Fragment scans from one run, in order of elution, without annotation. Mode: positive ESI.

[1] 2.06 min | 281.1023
268.0699 100
185.0799 59
259.0643 53
277.0768 26
211.0555 22
232.0583 18
270.0673 17
223.0512 12
81.0332 12
170.0579 11
191.0670 11
167.0722 10
98.9756 9
177.0132 9

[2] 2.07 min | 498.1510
185.0823 100
498.1513 47
227.0915 18
317.1277 13
186.0814 12
153.0549 11
158.9973 10
209.0783 9
154.0610 9
237.0260 8
197.0841 8
259.0706 7
263.0901 7
281.1036 7

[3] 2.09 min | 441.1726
441.1716 100
233.0813 11
105.0364 9
149.0704 5
182.1225 5
337.0943 5
113.0273 5
237.0966 4
241.1432 4
233.0613 4
438.6774 4
239.0755 4
313.1040 4
365.1332 4

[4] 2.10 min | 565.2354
251.1254 100
337.1065 22
563.1363 11
252.1199 7
167.0716 6
253.1389 6
517.1110 5
385.1597 5
219.0217 4
431.1101 4
468.1655 4
427.0945 3
403.0857 3
464.1473 3

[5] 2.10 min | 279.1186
268.0717 100
279.1211 63
259.0675 41
185.0810 38
232.0606 38
277.0723 15
237.0294 14
110.9794 13
268.1335 13
125.0567 12
157.0893 12
158.0213 12
166.0613 12
181.0797 11

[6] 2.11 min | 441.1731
441.1721 100
233.0801 11
337.1037 7
215.1253 7
348.1108 6
314.9387 5
113.0297 4
149.0645 4
242.9897 4
257.0662 4
438.6673 4
141.0534 3
399.0884 3
400.0942 3

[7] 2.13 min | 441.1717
441.1708 100
337.1024 18
292.9311 11
249.1105 10
176.0457 9
397.6782 9
237.0457 7
250.0136 7
332.7983 7
347.0330 7
395.1158 7
380.0995 6
233.0601 6
273.1021 6

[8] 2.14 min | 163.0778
163.0742 100
105.0330 51
116.9711 16
134.9822 12
148.0559 11
153.0506 11
152.0611 10
117.0512 9
160.0800 8
131.9754 7
113.9620 7
116.9251 6

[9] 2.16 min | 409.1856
391.1884 100
334.9729 40
167.0765 35
182.0501 33
281.9764 33
327.0412 33
188.1014 31
199.0853 30
321.1431 30
402.1165 30
263.1707 29
234.0527 28
334.1124 28
390.9747 28

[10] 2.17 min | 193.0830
146.0586 100
147.0638 24
174.0568 21
193.0831 17
128.0477 14
146.0167 8
165.0943 7
107.0692 7
168.9770 6
174.0303 6
121.0980 5
144.9824 5
150.9351 5
180.0769 5

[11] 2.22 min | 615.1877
337.1044 100
338.1080 17
301.0723 12
339.1085 4
302.0752 2
337.0432 2
325.1665 1
157.0696 1
402.9572 1
478.1221 1
200.0458 1

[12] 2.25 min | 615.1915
337.1035 100
338.1095 14
301.0748 12
205.0132 4
339.1115 4
159.0233 3
302.0718 3
283.1462 3
111.0447 3
193.9925 3
565.5005 3
569.1834 3
371.0029 3
105.0338 3

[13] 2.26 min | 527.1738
527.1749 100
337.1039 40
283.1502 25
339.0557 12
477.0684 12
211.0882 11
466.1750 11
178.9234 10
181.0445 10
279.0331 10
289.1007 10
229.0133 10
281.0584 10
407.1047 10

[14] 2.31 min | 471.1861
471.1840 100
234.0882 23
243.0801 13
283.1471 8
448.1196 7
468.7021 7
208.0679 6
295.0922 6
235.0710 6
210.0864 6
413.2080 6
443.0112 6
167.0701 5
209.0840 5

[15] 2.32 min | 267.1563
267.1558 100
105.0322 11
179.0006 10
197.0134 10
249.0327 9
215.0279 8
249.1093 8
231.1333 7
102.0524 5
209.1124 4
215.0589 4
246.0724 4
130.0532 4
166.1115 4

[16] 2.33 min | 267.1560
267.1585 100
249.1151 34
197.0108 20
249.0877 10
176.9808 9
247.0378 8
139.1138 7
215.0281 7
230.0229 7
147.0438 7
149.0622 6
209.1125 6
203.0670 6
251.1245 6

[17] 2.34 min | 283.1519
283.1484 100
265.1422 12
281.1328 11
247.1291 9
266.1425 8
278.1174 8
166.9965 7
123.0388 6
249.1498 6
158.0074 6
165.0564 6
166.0613 6
223.0912 6
198.0640 5

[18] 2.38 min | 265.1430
265.1391 100
249.1104 40
213.0569 28
247.2354 28
133.0586 23
169.1197 23
168.9937 21
105.0300 21
111.0465 21
123.0109 21
151.0426 18
154.9934 18
163.0730 18
184.0541 18

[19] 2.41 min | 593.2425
593.2393 100
283.1496 17
281.1322 12
365.1334 12
337.1064 10
338.1077 10
349.1080 8
279.1201 6
447.1778 6
181.0494 6
285.1315 5
434.1237 5
294.1398 4
589.2605 4

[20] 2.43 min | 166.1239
166.1223 100
84.9596 20
105.0295 11
162.0002 10
147.0826 10
133.0324 9
152.0345 9
106.0397 7
137.0981 7
125.9841 6
86.9769 6
121.0642 5
93.0666 5

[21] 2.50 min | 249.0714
249.0740 100
159.0710 14
179.0015 12
238.0809 12
186.1477 12
177.1652 11
84.0035 11
203.1018 10
204.0943 10
95.0499 9
145.0820 9
117.0924 9
182.0573 9
153.0703 9

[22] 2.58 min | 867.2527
285.0194 100
156.0119 33
287.0159 27
286.0249 16
249.1144 11
288.0220 7
267.1186 6
157.0139 6
605.2219 5
158.0061 3
251.1282 2
195.1018 2
606.2279 2
621.9483 2

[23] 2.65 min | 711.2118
711.2049 100
365.1377 44
549.1559 40
366.1395 18
702.0632 14
311.1301 12
442.6755 11
572.0960 11
367.1380 10
708.6783 10
140.1152 10
233.0803 10
250.0686 10
271.0665 10

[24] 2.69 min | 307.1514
307.1488 100
305.1272 20
305.1031 17
241.0583 15
277.1180 13
167.0697 12
158.9973 11
243.0139 11
232.0767 11
145.0598 10
216.0675 10
149.0910 9
284.0959 9
289.1063 9

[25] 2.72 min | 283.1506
283.1508 100
123.0417 69
181.0486 50
225.1134 20
237.0253 14
125.0628 9
124.0447 8
247.1297 8
266.8940 8
281.1369 7
244.0568 6
263.2457 6
111.0793 6
165.0094 6

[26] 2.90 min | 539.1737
539.1711 100
329.0811 51
337.1008 40
181.0571 17
409.0823 15
418.0589 15
257.0508 15
267.1547 15
183.0631 15
223.1293 13
225.1080 12
258.0473 12
365.1401 11
446.1983 11

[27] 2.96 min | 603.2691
415.1633 100
263.0793 43
245.0696 35
416.1667 17
227.0597 17
417.1711 6
433.1729 5
209.0500 5
246.0734 2
228.0603 2
267.0769 2
264.0851 2
281.0896 1
434.1628 1

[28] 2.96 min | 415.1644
415.1631 100
263.0801 72
245.0683 67
227.0588 14
209.0504 10
281.0880 10
189.0452 10
264.0815 7
123.0412 5
163.0387 4
169.0488 4
225.1098 4
152.9216 3
208.0550 3

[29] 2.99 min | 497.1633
497.1569 100
307.1510 8
307.1155 7
265.1464 7
126.0903 6
495.2848 6
255.0836 5
302.0560 5
319.0759 5
309.1640 5
95.0480 4
437.1501 4
134.0720 4
181.0468 4

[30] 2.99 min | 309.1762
307.1523 100
291.1718 27
126.0890 25
85.0254 12
263.0811 11
109.0648 10
263.0999 9
292.1731 8
266.1135 8
190.1227 7
242.0281 7
138.0909 7
279.1695 7
293.1739 7

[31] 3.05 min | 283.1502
283.1501 100
234.1093 11
127.0749 10
105.0405 10
220.1881 10
261.0982 9
107.0479 8
107.0858 8
215.0215 8
114.0621 8
252.1609 8
256.0573 7
258.9175 7
196.1408 7

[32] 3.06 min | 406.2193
406.2161 100
144.0767 9
395.2308 9
89.0590 8
188.0973 8
133.0857 8
403.7037 6
210.1159 6
396.2268 6
177.1121 6
194.1212 6
232.1298 5
219.7623 4
404.2047 4

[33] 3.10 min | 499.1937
499.1972 100
497.1794 19
265.0552 16
289.1187 14
343.1180 9
267.1566 9
291.1324 9
497.2864 9
135.1161 8
293.2246 8
407.1860 8
458.1893 8
90.9779 8
441.1971 8

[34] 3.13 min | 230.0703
230.0703 100
105.0334 60
215.0235 36
197.0130 26
149.0597 21
150.0637 16
179.0012 12
207.0550 8
181.0366 7
163.0269 6
225.0653 6
160.9902 6
106.0372 4
212.0994 3

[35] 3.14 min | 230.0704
230.0704 100
105.0334 51
215.0222 25
197.0120 20
149.0595 17
150.0623 12
179.0013 11
163.0279 7
207.0543 6
106.0363 6
181.0380 6
225.0637 5
160.9911 5
145.0181 3

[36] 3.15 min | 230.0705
230.0703 100
105.0338 57
215.0226 36
197.0125 14
150.0627 13
207.0547 11
179.0007 11
149.0603 10
225.0639 9
163.0288 8
106.0369 7
181.0393 6
145.0199 5
212.1011 4

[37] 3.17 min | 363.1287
363.1294 100
164.0833 32
163.0783 27
345.1380 23
139.1184 21
267.0833 18
260.0733 16
226.1328 16
147.0768 15
249.1182 15
347.1788 15
106.0494 14
221.0514 14
105.0343 13

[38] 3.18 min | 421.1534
149.0602 100
211.0966 60
421.1547 60
247.0863 34
150.0602 15
105.0320 11
229.0703 11
230.0755 8
212.0984 8
211.0677 7
149.0341 5
248.0912 4
215.0244 3
419.1393 3

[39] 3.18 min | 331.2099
149.0593 100
331.2087 71
230.0703 14
150.0622 10
329.1950 9
255.1099 5
181.0520 4
285.0690 4
105.0331 3
174.0876 3
191.0308 3
324.6843 3
315.1143 3
106.0449 3

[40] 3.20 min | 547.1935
337.1037 100
338.1093 17
233.0785 16
339.1106 2
234.0823 2
337.2005 1
181.0478 1
341.1457 1
285.0788 1
440.1102 1
153.0533 1

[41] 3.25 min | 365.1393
365.1376 100
195.1009 3
363.1835 3
251.1264 3
251.1055 2
215.0191 2
305.1857 2
230.0712 2
240.1428 2
267.0615 2
121.0822 2
189.1486 2
363.1432 2
363.2202 2

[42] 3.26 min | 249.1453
249.1464 100
179.0058 13
174.0653 8
151.1082 8
240.0459 8
77.0383 7
172.1048 7
172.9567 7
202.0913 7
229.1011 7
149.0956 7
183.0749 7
81.0355 6
151.0787 6

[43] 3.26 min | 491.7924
233.0783 100
89.0579 97
483.2792 86
133.0844 70
459.1353 66
166.0917 62
221.1362 58
263.1295 56
303.0299 55
232.0884 54
279.1703 52
215.0244 51
461.2967 50
177.1070 49

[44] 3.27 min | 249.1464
249.1467 100
105.0334 11
215.0211 7
135.1002 5
90.0266 4
233.1551 4
191.0774 3
198.0206 3
239.0778 3
231.1749 3
146.0991 3
230.1119 3
141.1105 3
207.1020 3

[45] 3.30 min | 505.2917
89.0600 100
133.0859 75
166.0915 49
177.1128 49
221.1345 41
232.1258 27
210.1147 23
254.1422 20
144.0731 19
243.1507 18
87.0452 18
283.1746 15
90.0602 15
149.0576 14

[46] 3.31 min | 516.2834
516.2803 100
89.0606 18
513.7723 17
513.2794 13
514.2964 13
232.1338 13
337.0986 12
505.7971 12
277.1150 11
166.0771 10
188.1071 9
210.1185 9
271.2057 9
329.2928 9

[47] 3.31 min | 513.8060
133.0877 100
210.1144 45
89.0603 39
505.2886 39
233.0761 31
211.1698 29
221.1350 28
166.0876 27
116.0719 24
505.7861 24
511.3256 19
513.8112 19
88.9613 18
177.1096 17

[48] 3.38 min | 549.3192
337.1036 100
338.1063 18
233.0780 14
89.0607 12
133.0861 9
188.1062 8
177.1133 8
339.1264 4
546.8344 4
144.0770 3
155.1009 3
547.3335 3
178.1094 3
234.0773 3

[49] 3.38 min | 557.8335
549.3238 100
177.1116 56
557.8399 47
89.0597 44
232.1288 37
133.0844 34
337.1047 26
549.8206 22
230.1552 20
556.1935 20
134.0895 20
542.0765 20
277.0899 18
144.0750 18

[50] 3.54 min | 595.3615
345.1806 100
470.2646 97
593.3334 57
344.1719 47
471.2677 31
343.1643 24
346.1844 23
285.1602 20
166.0877 17
468.2473 7
469.2534 6
213.1384 6
472.2713 5
180.1011 5

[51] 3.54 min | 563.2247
337.1044 100
338.1027 13
249.1119 11
337.2046 7
249.1438 6
233.0805 6
528.2837 6
252.9477 6
209.0694 5
448.2523 5
359.1203 5
485.6721 5
89.0592 5
292.0941 5

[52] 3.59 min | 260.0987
105.0315 100
161.0005 95
245.0739 90
161.0416 85
226.1426 83
243.0939 78
148.9748 76
185.0791 73
241.2302 73
97.0330 71
163.0281 68
221.1118 66
243.1682 66
237.0531 59

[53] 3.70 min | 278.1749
278.1775 100
168.1391 17
163.0756 16
86.0968 14
101.0686 11
215.0239 9
195.0531 9
149.0550 9
159.0725 8
256.0797 8
109.1008 8
161.0988 8
169.1437 7
251.1029 7

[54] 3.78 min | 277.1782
277.1768 100
99.0382 6
236.0912 6
219.1594 6
234.9994 6
213.0450 5
229.9997 5
165.9382 5
190.1129 5
246.1015 5
193.1005 5
230.9630 5
244.0524 5
168.0258 4

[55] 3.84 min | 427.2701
427.2682 100
425.2508 17
149.0623 12
394.1726 10
139.0531 10
231.0647 10
335.4022 9
84.9607 9
99.0470 9
147.0839 9
292.1594 9
262.0746 8
409.1165 8
412.2744 8

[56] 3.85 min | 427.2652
427.2635 100
425.2166 18
425.2719 15
320.0641 11
296.0932 10
407.2768 10
219.0881 10
245.0151 10
371.0965 10
398.1355 10
202.0673 9
271.0928 9
363.2060 9
233.0750 9

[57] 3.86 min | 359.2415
163.0772 100
105.0340 13
149.0617 12
227.0727 11
321.0757 11
310.1439 9
357.2051 9
143.1049 8
246.0216 8
235.0502 8
95.0864 7
190.1099 7
300.0275 7
95.0490 7

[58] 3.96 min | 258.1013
258.1023 100
215.0222 50
197.0115 37
197.0841 32
164.0787 24
105.0344 23
163.0737 16
179.0011 13
206.0884 12
191.0641 10
160.9913 9
240.1323 9
178.9764 6
198.0182 6

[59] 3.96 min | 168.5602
105.0341 100
166.0581 50
115.0121 18
148.9946 12
151.0234 12
151.1072 11
149.0126 9
81.0687 8
133.0647 8
105.0060 8
157.0513 7
157.1897 7
133.0208 7
149.9934 7

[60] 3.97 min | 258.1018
258.1023 100
215.0233 41
197.0114 35
197.0817 27
163.0756 18
179.0014 18
105.0342 14
206.0886 12
164.0777 10
209.0655 7
160.9899 6
191.0609 6
240.1281 4
106.0372 4

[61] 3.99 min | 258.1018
258.1015 100
197.0130 45
215.0237 38
197.0823 24
206.0884 18
179.0031 16
164.0795 15
105.0338 13
163.0758 12
160.9902 11
117.0911 10
209.0641 9
191.0617 7
198.0165 5

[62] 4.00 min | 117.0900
116.0731 100
116.0937 97

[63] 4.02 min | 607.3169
607.3187 100
387.2072 96
366.1377 45
369.1962 39
365.1329 27
269.1085 19
370.2026 17
351.1883 16
388.2086 14
287.1129 13
367.1432 12
262.1081 12
366.0963 11
261.1100 11

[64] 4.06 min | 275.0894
275.0867 100
215.0241 2
234.1100 2
178.0156 2
111.0817 2
183.0725 2
99.0797 2
183.1034 2
163.0501 2
171.1267 2
95.0910 2
205.0793 2
250.9581 1
135.1165 1

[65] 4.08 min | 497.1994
261.1107 100
262.1131 10
497.1993 10
259.0963 6
437.1811 4
334.0969 2
261.1713 2
495.3383 2
261.0466 1
337.1079 1
478.2949 1
372.1729 1
397.2559 1
175.1104 1

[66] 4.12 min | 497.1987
261.1084 100
259.0948 56
497.1945 30
260.0964 13
437.1855 9
262.1144 9
263.1170 5
495.1941 5
249.1382 4
263.0905 4
317.1341 4
257.1093 3
377.1525 3
308.0758 3

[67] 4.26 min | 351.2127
351.2165 100
349.1997 6
145.0087 5
197.0144 5
269.1040 4
131.0846 4
141.0922 4
218.0774 4
279.0703 4
95.0884 3
196.1118 3
330.1501 3
84.0426 3
168.0938 3

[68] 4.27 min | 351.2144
351.2138 100
349.2075 8
285.0737 5
145.8250 4
291.2140 4
95.0514 3
147.0883 3
269.0981 3
80.0225 3
136.9281 3
189.0901 3
248.0723 3
311.2186 3
349.1691 3

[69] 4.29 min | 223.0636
223.0666 100
105.0320 65
165.0831 42
180.9986 38
209.0023 38
160.9092 36
200.9764 36
209.1148 35
211.0999 35
121.0934 31
159.1183 31
191.0022 31
139.1071 30
149.0921 30

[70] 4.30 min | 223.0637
223.0636 100
139.1101 89
211.1095 45
118.8979 41
194.1149 40
136.9300 37
143.0573 37
97.9910 36
105.0338 35
135.0745 33
201.0766 33
207.0431 33
117.0690 31
131.0018 31

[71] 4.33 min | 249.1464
249.1471 100
215.0256 15
211.1168 10
107.0842 9
133.0538 9
123.0442 9
109.1005 9
175.0022 8
206.0617 8
177.0144 7
230.0321 7
197.0102 7
119.0758 6
133.0950 6

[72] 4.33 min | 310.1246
166.9562 100
100.0210 23
310.1250 22
118.0314 20
184.9657 19
116.0143 19
293.2097 19
223.0126 14
168.9550 13
254.0653 9
275.2008 9
273.1859 9
197.9968 8
117.0173 8

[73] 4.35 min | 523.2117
521.3079 100
239.0151 58
403.1605 58
163.0725 55
463.1955 55
144.0880 49
282.0818 45
267.0653 43
365.0532 43
172.9516 42
331.1114 42
464.1821 40
282.1845 37
337.1069 37

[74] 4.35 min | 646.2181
337.1050 100
332.1034 73
140.0140 20
177.0296 12
333.1075 11
334.1042 9
338.1014 9
149.0568 8
221.1443 6
375.0634 6
579.3076 5
300.0543 5
403.1487 4
256.1042 4

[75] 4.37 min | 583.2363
583.2337 100
523.2106 19
463.2001 16
581.3774 10
143.0848 9
524.2206 9
464.1954 9
413.7317 8
159.1145 8
201.1257 8
404.1729 8
337.1097 8
343.1463 7
184.1196 7

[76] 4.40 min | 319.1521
319.1474 100
151.0651 18
258.7805 14
260.0541 13
91.0527 11
160.9962 10
123.0424 10
192.1039 9
261.1469 9
208.1273 9
217.0768 8
149.0440 8
309.1552 8
141.0217 7

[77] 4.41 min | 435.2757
433.2687 100
179.0023 48
418.2977 42
433.2211 42
241.1463 40
390.1225 40
145.1034 34
198.1465 33
147.0788 32
227.0822 31
365.1311 31
227.1362 30
401.2293 30
197.1562 29

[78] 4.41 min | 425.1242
425.1214 100
149.0607 20
163.0721 19
180.9893 11
354.1373 9
422.2948 8
423.2365 8
81.0329 7
248.0690 7
159.0959 7
393.2133 6
400.1975 6
402.7165 6
179.0735 6

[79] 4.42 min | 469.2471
261.1098 100
469.2434 76
233.0808 61
233.1555 34
159.1467 32
337.1043 28
221.1282 25
247.0912 25
189.1160 24
311.0657 23
163.0821 22
430.1053 21
254.0372 21
167.0750 20

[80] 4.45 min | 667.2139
353.0989 100
337.1049 50
354.1044 21
338.1087 8
355.1069 4
337.2001 1
366.1430 1
353.2402 1

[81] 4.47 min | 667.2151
353.0997 100
337.1056 47
354.1035 27
338.1095 9
355.1055 3
337.0394 2
351.1812 2

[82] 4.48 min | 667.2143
353.1010 100
337.1038 54
354.1024 16
338.1100 11
355.1054 4
339.1134 3
353.1897 3
353.2240 2
434.2307 2
488.1945 2
200.0209 2
218.7981 2
175.1577 2
104.1065 2

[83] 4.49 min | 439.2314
439.2344 100
437.2715 24
216.0943 13
339.1290 12
295.0950 11
135.0761 11
378.9288 11
399.0793 11
188.0007 10
231.9814 10
303.2081 10
269.1369 10
437.1946 10
180.0511 9

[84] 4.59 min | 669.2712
669.2677 100
337.1059 95
353.0975 93
338.1073 30
354.1065 26
609.2480 22
489.2143 19
549.2320 16
227.1405 13
355.0989 13
169.0944 12
610.2579 11
550.2353 11
353.0477 10

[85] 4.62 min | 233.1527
233.1505 100
197.0129 30
215.0217 18
163.0466 15
121.0616 14
178.9734 12
188.0878 11
105.0323 8
189.0080 7
217.1836 7
83.0872 7
143.0791 6
160.9818 6
230.0112 6

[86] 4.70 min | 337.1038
337.1049 100
335.2182 10
320.1722 1
238.0986 1
269.1378 1
317.2128 1
121.1064 1
251.8966 1
105.0284 1
192.0347 1
228.0137 1
301.7473 1
166.0505 1
291.1173 1

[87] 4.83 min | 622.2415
337.1053 100
338.1059 17
431.2575 8
415.2379 4
293.2115 3
365.1362 3
339.1200 3
620.4032 3
335.1961 3
403.1988 3
337.2271 3
367.1990 3
379.2188 3
583.3416 3

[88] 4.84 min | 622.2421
337.1051 100
338.1046 36
189.1190 11
327.1313 9
335.2195 9
301.1589 9
307.0899 8
365.2341 8
365.1360 8
305.1726 7
318.1477 7
603.3654 7
120.0418 6
285.1178 6

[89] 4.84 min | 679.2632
365.1372 100
337.1062 56
366.1400 27
338.1075 13
367.1408 6
365.0809 5
365.0454 3
123.0440 3
598.7803 3
445.0392 2
337.0544 2
539.5662 2
147.0851 2
631.7232 2

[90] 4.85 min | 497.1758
497.1760 100
261.1089 21
111.0772 13
248.1735 12
277.0715 10
287.1631 10
348.1298 9
495.3141 9
259.0903 9
215.0256 8
113.0996 8
233.0783 8
277.1679 8
338.0734 7

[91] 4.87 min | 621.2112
307.0962 100
337.1053 62
338.1085 22
308.0959 18
365.1371 6
307.0514 5
477.9954 5
149.0575 5
279.1233 4
305.1315 4
333.2104 4
575.0931 4
212.9594 4
227.1267 4

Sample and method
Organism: Homo sapiens
MS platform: maXis
Material: feces
Title: Danone fermentation study
Keywords: fecal, fermentation, fermented foods
